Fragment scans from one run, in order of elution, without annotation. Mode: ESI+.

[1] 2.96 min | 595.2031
59.062 -> 19
136.123 -> 2
161.128 -> 2
263.242 -> 2
279.234 -> 3
279.261 -> 2
280.240 -> 2
315.247 -> 2
316.202 -> 1
317.114 -> 8
319.210 -> 2
319.221 -> 2
391.353 -> 4
391.377 -> 1
392.347 -> 2
392.365 -> 2
405.363 -> 2
405.378 -> 6
406.383 -> 1
434.375 -> 2
435.356 -> 2
448.350 -> 2
465.378 -> 1
478.417 -> 1
524.465 -> 4
535.295 -> 1
541.474 -> 2
542.465 -> 10
551.293 -> 4
559.460 -> 6
559.495 -> 8
560.479 -> 39
577.473 -> 7
577.494 -> 10
578.493 -> 24
595.206 -> 100

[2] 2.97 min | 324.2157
59.049 -> 3
101.058 -> 13
149.023 -> 100
177.123 -> 17
205.083 -> 33
279.154 -> 83
279.168 -> 41
289.163 -> 14
289.207 -> 36
307.257 -> 22

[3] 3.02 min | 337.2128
59.063 -> 100
225.142 -> 3
225.160 -> 2
279.091 -> 5
337.213 -> 54

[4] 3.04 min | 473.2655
59.063 -> 13
88.112 -> 13
220.181 -> 2
413.282 -> 4
414.283 -> 1
420.404 -> 2
438.367 -> 1
438.401 -> 2
473.267 -> 100

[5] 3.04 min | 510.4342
71.087 -> 1
86.096 -> 1
88.114 -> 1
89.060 -> 4
104.108 -> 3
124.997 -> 1
133.085 -> 5
177.112 -> 3
184.074 -> 9
255.269 -> 1
283.176 -> 6
299.297 -> 2
433.333 -> 1
449.379 -> 1
457.378 -> 2
475.375 -> 2
475.404 -> 1
492.347 -> 2
493.415 -> 63
510.433 -> 100

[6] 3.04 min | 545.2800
144.946 -> 2
165.031 -> 3
183.040 -> 12
229.003 -> 31
265.174 -> 2
273.185 -> 2
295.220 -> 1
321.236 -> 1
361.108 -> 1
379.108 -> 12
435.171 -> 100
492.339 -> 1
545.283 -> 54

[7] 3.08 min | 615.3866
83.084 -> 2
111.118 -> 3
151.113 -> 3
165.127 -> 2
171.102 -> 2
175.144 -> 2
185.115 -> 2
193.159 -> 3
197.153 -> 2
199.022 -> 7
221.221 -> 2
225.185 -> 3
245.226 -> 8
246.232 -> 8
263.236 -> 18
264.243 -> 11
281.248 -> 57
282.252 -> 60
299.260 -> 22
300.264 -> 22
317.267 -> 52
318.274 -> 55
337.239 -> 2
402.335 -> 2
408.390 -> 4
420.402 -> 3
439.359 -> 3
534.494 -> 2
544.490 -> 4
562.462 -> 4
562.494 -> 35
579.511 -> 3
580.115 -> 3
580.504 -> 100
598.516 -> 87
613.455 -> 2

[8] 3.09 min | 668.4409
59.063 -> 7
88.108 -> 2
119.087 -> 1
309.198 -> 2
310.222 -> 2
324.147 -> 1
369.351 -> 2
390.345 -> 2
417.357 -> 2
526.285 -> 1
606.167 -> 3
608.286 -> 1
608.428 -> 6
608.516 -> 2
609.418 -> 1
633.162 -> 1
633.505 -> 2
633.551 -> 2
651.318 -> 3
651.378 -> 6
651.500 -> 2
668.436 -> 100

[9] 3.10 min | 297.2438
65.039 -> 1
83.087 -> 1
93.033 -> 2
95.087 -> 2
109.097 -> 2
121.028 -> 5
122.030 -> 3
139.148 -> 1
149.023 -> 100
150.026 -> 84
163.150 -> 1
205.086 -> 10
206.091 -> 19
239.092 -> 1
265.269 -> 1
279.155 -> 1
279.228 -> 2
279.244 -> 1
279.272 -> 3
280.166 -> 32

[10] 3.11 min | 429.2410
57.073 -> 2
59.060 -> 1
59.064 -> 5
81.071 -> 1
83.082 -> 1
97.098 -> 3
109.106 -> 4
165.091 -> 10
250.218 -> 3
280.233 -> 2
281.243 -> 4
281.256 -> 2
287.269 -> 1
309.219 -> 2
309.242 -> 3
309.256 -> 1
317.275 -> 2
328.232 -> 1
352.329 -> 6
362.328 -> 4
376.364 -> 5
376.374 -> 6
383.337 -> 5
394.376 -> 11
411.348 -> 2
412.353 -> 15
412.388 -> 4
429.247 -> 100

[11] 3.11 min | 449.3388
59.063 -> 65
104.990 -> 7
117.009 -> 1
147.022 -> 6
165.031 -> 4
239.165 -> 3
243.016 -> 4
243.025 -> 1
307.249 -> 2
315.222 -> 11
367.283 -> 100
389.263 -> 33
389.366 -> 3
405.279 -> 9
407.284 -> 4
413.348 -> 2
414.324 -> 2
414.347 -> 3
417.161 -> 7
431.332 -> 4
431.367 -> 8
432.364 -> 3

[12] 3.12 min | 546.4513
59.067 -> 6
104.106 -> 9
119.083 -> 8
247.160 -> 5
251.196 -> 5
293.265 -> 6
321.230 -> 12
341.297 -> 6
359.293 -> 6
403.219 -> 10
464.314 -> 7
487.241 -> 9
487.283 -> 100
511.360 -> 8
511.388 -> 6
511.417 -> 9
511.436 -> 16
528.427 -> 17
528.470 -> 8
529.374 -> 21
529.399 -> 6
529.438 -> 36

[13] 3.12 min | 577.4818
109.099 -> 1
149.020 -> 1
151.148 -> 1
161.139 -> 2
175.151 -> 2
263.240 -> 1
267.197 -> 2
277.219 -> 1
279.167 -> 2
279.226 -> 4
280.153 -> 1
293.240 -> 1
293.257 -> 1
299.258 -> 2
359.308 -> 1
391.359 -> 6
405.377 -> 4
419.380 -> 3
429.385 -> 2
435.349 -> 5
439.370 -> 1
445.366 -> 1
447.337 -> 1
449.363 -> 4
459.376 -> 1
463.392 -> 3
465.344 -> 2
475.374 -> 2
517.321 -> 1
517.369 -> 1
523.452 -> 5
523.480 -> 1
541.465 -> 9
559.472 -> 59
560.486 -> 2
577.483 -> 100

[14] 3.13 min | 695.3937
59.062 -> 5
350.310 -> 3
351.309 -> 100
580.544 -> 21
635.401 -> 1
635.452 -> 10
635.502 -> 2

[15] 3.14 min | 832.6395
184.073 -> 14
227.191 -> 2
353.247 -> 1
357.321 -> 2
429.262 -> 2
487.242 -> 5
487.390 -> 3
488.234 -> 4
488.250 -> 3
548.255 -> 1
554.255 -> 6
772.365 -> 2
772.491 -> 13
772.520 -> 4
772.547 -> 5
814.512 -> 3
814.538 -> 2
814.571 -> 8
815.614 -> 16
832.631 -> 100

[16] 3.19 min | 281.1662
65.039 -> 1
95.086 -> 1
97.100 -> 1
119.090 -> 1
121.030 -> 5
122.031 -> 4
123.032 -> 2
149.023 -> 58
150.025 -> 81
151.028 -> 100
205.084 -> 5
206.088 -> 12
207.089 -> 21
263.238 -> 4
281.166 -> 27

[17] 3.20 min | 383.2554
301.142 -> 7
309.205 -> 2
323.227 -> 100
324.239 -> 2
341.235 -> 4
383.257 -> 98

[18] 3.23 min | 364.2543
57.071 -> 2
71.086 -> 2
72.091 -> 1
81.070 -> 2
95.086 -> 3
96.090 -> 2
97.105 -> 1
98.104 -> 1
109.100 -> 1
149.023 -> 2
253.259 -> 4
254.263 -> 4
255.257 -> 16
272.261 -> 3
323.226 -> 100
327.288 -> 6
328.293 -> 4
329.295 -> 79
341.235 -> 7
346.304 -> 11
347.308 -> 55
364.256 -> 5

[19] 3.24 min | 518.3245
59.064 -> 1
104.103 -> 3
104.108 -> 1
119.086 -> 1
146.978 -> 2
156.132 -> 2
159.061 -> 6
159.071 -> 2
213.105 -> 1
235.146 -> 3
237.188 -> 1
265.251 -> 4
277.219 -> 3
313.256 -> 6
313.274 -> 2
338.200 -> 5
345.262 -> 2
346.344 -> 7
364.366 -> 3
381.292 -> 7
381.311 -> 9
399.264 -> 3
433.327 -> 1
441.324 -> 5
441.333 -> 4
455.406 -> 9
458.251 -> 18
459.260 -> 35
483.364 -> 6
483.403 -> 2
500.333 -> 2
500.361 -> 2
501.284 -> 3
501.394 -> 8
518.328 -> 100

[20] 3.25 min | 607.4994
59.063 -> 1
165.086 -> 4
301.141 -> 100
322.203 -> 2
323.227 -> 46
329.245 -> 59
341.244 -> 1
431.380 -> 4
431.399 -> 2
434.753 -> 1
487.240 -> 1
536.426 -> 1
547.258 -> 3
547.377 -> 2
571.432 -> 3
572.374 -> 2
572.475 -> 3
589.533 -> 2
590.503 -> 2
605.408 -> 1
605.562 -> 2
607.498 -> 76

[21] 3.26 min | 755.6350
59.065 -> 5
219.160 -> 2
219.175 -> 11
301.142 -> 1
329.242 -> 13
365.144 -> 12
411.247 -> 45
413.274 -> 5
449.366 -> 5
471.253 -> 27
476.358 -> 3
477.402 -> 2
635.452 -> 8
657.421 -> 29
660.474 -> 4
669.453 -> 10
675.564 -> 2
685.413 -> 2
694.572 -> 8
695.384 -> 20
695.413 -> 4
695.444 -> 10
695.508 -> 100
695.551 -> 13
696.429 -> 10
711.321 -> 4
711.529 -> 12
737.542 -> 7
738.391 -> 4
738.475 -> 4
738.560 -> 4
755.639 -> 54

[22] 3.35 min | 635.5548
59.062 -> 100
355.216 -> 44
413.272 -> 7
544.245 -> 5
557.453 -> 6
573.169 -> 5
575.403 -> 18
577.490 -> 5
591.287 -> 5
618.304 -> 8
618.458 -> 10
633.507 -> 7

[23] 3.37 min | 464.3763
59.065 -> 1
73.049 -> 1
74.098 -> 44
88.111 -> 3
207.036 -> 4
223.068 -> 1
223.169 -> 1
283.262 -> 1
302.150 -> 1
306.289 -> 1
341.020 -> 8
341.045 -> 1
391.290 -> 3
400.373 -> 1
404.306 -> 3
428.371 -> 2
429.099 -> 10
429.345 -> 4
429.367 -> 1
446.372 -> 14
446.398 -> 2
447.097 -> 16
447.299 -> 2
447.334 -> 2
447.355 -> 2
464.377 -> 100

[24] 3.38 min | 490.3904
57.069 -> 2
71.087 -> 1
83.083 -> 1
83.097 -> 1
88.116 -> 2
100.112 -> 29
111.046 -> 4
143.073 -> 3
149.021 -> 1
151.146 -> 1
217.108 -> 5
313.275 -> 33
317.093 -> 4
391.297 -> 2
414.349 -> 4
432.336 -> 1
432.359 -> 18
441.306 -> 2
449.347 -> 3
455.343 -> 97
473.335 -> 7
473.364 -> 5
490.393 -> 100

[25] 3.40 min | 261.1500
89.115 -> 1
98.975 -> 100
99.979 -> 30
140.000 -> 30
141.007 -> 15
152.106 -> 2
158.995 -> 20
159.035 -> 31
160.001 -> 13
160.037 -> 35
169.090 -> 5
174.110 -> 11
177.117 -> 7
177.168 -> 5
178.958 -> 4
200.057 -> 4
201.017 -> 12
201.062 -> 17
201.076 -> 11
220.058 -> 16
220.084 -> 2
220.097 -> 8
226.150 -> 4
226.173 -> 18
226.191 -> 8
244.109 -> 11
244.188 -> 4
244.196 -> 7
261.151 -> 4

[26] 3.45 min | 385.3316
59.062 -> 11
81.073 -> 3
102.090 -> 1
109.061 -> 1
111.042 -> 2
219.214 -> 3
303.143 -> 2
324.330 -> 8
368.344 -> 7
368.370 -> 3
385.335 -> 100

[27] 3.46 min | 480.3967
59.064 -> 2
88.113 -> 48
89.067 -> 1
89.084 -> 2
89.115 -> 19
90.074 -> 3
90.093 -> 2
90.120 -> 2
139.071 -> 2
167.992 -> 3
168.003 -> 1
195.122 -> 2
277.211 -> 1
372.980 -> 4
392.287 -> 3
417.381 -> 9
427.335 -> 6
439.326 -> 2
445.374 -> 17
463.384 -> 23
480.399 -> 100

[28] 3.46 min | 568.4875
89.064 -> 2
121.099 -> 2
137.133 -> 4
181.124 -> 4
247.211 -> 3
253.206 -> 6
265.216 -> 5
279.231 -> 14
281.255 -> 3
284.285 -> 3
284.300 -> 3
285.171 -> 7
357.322 -> 2
361.352 -> 4
389.344 -> 2
391.372 -> 2
415.365 -> 2
417.379 -> 3
433.369 -> 2
433.384 -> 3
451.386 -> 4
465.250 -> 7
473.431 -> 5
479.449 -> 3
487.453 -> 13
497.434 -> 32
497.458 -> 8
505.461 -> 7
508.241 -> 8
515.453 -> 45
533.399 -> 4
533.458 -> 82
533.479 -> 14
550.428 -> 5
551.464 -> 76
568.482 -> 100

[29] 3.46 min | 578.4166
104.107 -> 2
121.099 -> 1
183.177 -> 1
184.075 -> 7
231.190 -> 1
280.236 -> 1
301.149 -> 1
392.369 -> 2
395.352 -> 4
406.379 -> 1
418.338 -> 2
436.357 -> 1
464.383 -> 2
464.392 -> 1
478.398 -> 2
507.448 -> 2
516.243 -> 1
524.483 -> 1
525.481 -> 2
542.476 -> 7
543.257 -> 1
543.465 -> 1
560.393 -> 2
560.421 -> 7
560.479 -> 29
561.301 -> 2
561.399 -> 5
561.460 -> 1
561.493 -> 4
578.419 -> 100

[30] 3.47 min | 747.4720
177.095 -> 7
178.090 -> 2
184.070 -> 1
184.083 -> 2
219.184 -> 2
250.116 -> 3
276.099 -> 11
294.106 -> 2
400.168 -> 4
438.196 -> 2
438.217 -> 2
456.198 -> 1
488.180 -> 7
506.189 -> 24
506.211 -> 4
544.243 -> 5
562.251 -> 28
562.274 -> 10
600.290 -> 9
600.307 -> 13
618.313 -> 87
674.343 -> 3
674.389 -> 36
687.345 -> 4
730.449 -> 28
747.483 -> 100

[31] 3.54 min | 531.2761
59.060 -> 1
115.055 -> 1
119.085 -> 30
129.049 -> 1
133.065 -> 7
151.082 -> 1
199.116 -> 1
235.146 -> 2
243.105 -> 1
253.151 -> 2
261.116 -> 1
263.125 -> 3
277.106 -> 1
279.114 -> 1
307.119 -> 5
397.201 -> 8
397.223 -> 1
411.186 -> 5
413.264 -> 1
415.353 -> 1
417.377 -> 4
426.915 -> 1
496.438 -> 1
513.442 -> 2
514.349 -> 1
514.392 -> 1
531.276 -> 100

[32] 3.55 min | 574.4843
121.102 -> 1
123.117 -> 1
149.023 -> 25
149.133 -> 1
173.130 -> 1
205.086 -> 20
209.154 -> 1
223.166 -> 1
265.213 -> 2
277.217 -> 13
279.159 -> 58
279.235 -> 10
291.227 -> 1
295.229 -> 1
296.188 -> 3
301.214 -> 1
307.261 -> 1
317.254 -> 1
331.261 -> 2
333.282 -> 1
369.308 -> 1
373.315 -> 2
388.342 -> 1
424.334 -> 1
451.364 -> 1
455.366 -> 2
460.347 -> 1
473.361 -> 4
487.396 -> 2
521.441 -> 6
539.446 -> 13
556.426 -> 2
556.471 -> 1
557.459 -> 74
572.663 -> 1
574.478 -> 100

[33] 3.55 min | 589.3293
59.063 -> 11
282.251 -> 1
311.237 -> 1
384.331 -> 1
531.269 -> 1
572.349 -> 1
572.432 -> 1
572.495 -> 2
587.441 -> 1
589.329 -> 100

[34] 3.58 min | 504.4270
59.062 -> 3
59.070 -> 2
125.062 -> 2
149.024 -> 5
164.086 -> 1
165.087 -> 3
165.095 -> 1
167.038 -> 1
231.126 -> 2
313.268 -> 3
391.285 -> 5
428.366 -> 100
446.381 -> 44
468.387 -> 2
469.355 -> 13
487.343 -> 2
504.433 -> 25

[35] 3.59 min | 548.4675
81.071 -> 3
88.111 -> 2
93.070 -> 2
95.088 -> 2
119.085 -> 12
123.113 -> 6
133.067 -> 3
137.131 -> 2
177.130 -> 2
187.144 -> 2
205.194 -> 2
211.185 -> 5
223.165 -> 5
233.198 -> 5
243.197 -> 2
251.202 -> 28
279.231 -> 38
307.111 -> 3
317.118 -> 2
347.292 -> 1
361.309 -> 3
375.330 -> 2
397.201 -> 9
401.318 -> 2
411.180 -> 2
489.254 -> 4
495.405 -> 2
495.430 -> 6
495.453 -> 3
513.431 -> 16
513.458 -> 2
530.317 -> 4
530.364 -> 3
531.277 -> 61
531.441 -> 75
548.467 -> 100

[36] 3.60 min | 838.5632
184.072 -> 10
777.605 -> 1
778.426 -> 1
780.487 -> 1
785.643 -> 1
802.539 -> 5
802.565 -> 4
820.498 -> 1
820.542 -> 17
820.579 -> 9
838.563 -> 100

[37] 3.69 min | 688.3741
105.072 -> 4
149.023 -> 18
150.025 -> 6
151.027 -> 3
167.034 -> 5
168.035 -> 3
169.038 -> 2
205.088 -> 4
206.092 -> 2
279.158 -> 15
280.163 -> 12
281.163 -> 8
285.169 -> 10
391.285 -> 28
392.290 -> 33
393.290 -> 29
397.223 -> 2
403.231 -> 4
409.313 -> 3
411.209 -> 3
413.218 -> 6
415.233 -> 2
431.231 -> 19
503.307 -> 7
511.268 -> 3
549.266 -> 6
549.288 -> 4
549.519 -> 2
551.284 -> 35
628.413 -> 2
652.409 -> 2
653.465 -> 4
671.284 -> 3
671.348 -> 46
671.493 -> 4
688.374 -> 100

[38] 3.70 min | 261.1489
98.974 -> 100
99.979 -> 13
140.004 -> 8
141.004 -> 48
149.031 -> 22
158.989 -> 11
159.002 -> 11
159.033 -> 17
159.040 -> 6
160.001 -> 34
160.036 -> 23
219.068 -> 46
261.146 -> 40

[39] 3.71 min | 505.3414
57.071 -> 3
59.063 -> 14
80.055 -> 2
85.103 -> 2
87.044 -> 3
89.060 -> 14
111.118 -> 3
115.085 -> 2
124.081 -> 3
133.085 -> 20
177.114 -> 14
199.123 -> 6
221.133 -> 5
243.155 -> 5
265.165 -> 3
297.309 -> 3
309.187 -> 2
309.195 -> 3
341.355 -> 3
353.226 -> 3
362.226 -> 22
370.726 -> 3
370.738 -> 8
392.276 -> 4
415.266 -> 5
429.366 -> 4
445.182 -> 3
447.392 -> 6
459.278 -> 4
469.411 -> 5
470.355 -> 6
488.366 -> 7
496.877 -> 100
497.364 -> 4
503.307 -> 4
505.343 -> 45

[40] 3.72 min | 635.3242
59.062 -> 2
163.112 -> 2
203.144 -> 1
215.142 -> 1
219.174 -> 5
223.057 -> 1
241.198 -> 1
243.170 -> 1
271.209 -> 2
279.120 -> 2
305.037 -> 1
335.184 -> 2
361.103 -> 5
411.081 -> 1
417.164 -> 1
467.132 -> 4
467.155 -> 2
523.206 -> 13
579.266 -> 20
618.426 -> 1
618.451 -> 1
633.298 -> 2
635.332 -> 100

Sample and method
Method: reversed-phase LC-MS positive mode QTOF
Run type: pooled QC
Study: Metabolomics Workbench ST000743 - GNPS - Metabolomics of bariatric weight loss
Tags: Metabolomics Workbench, ST000743, MS analysis
Repository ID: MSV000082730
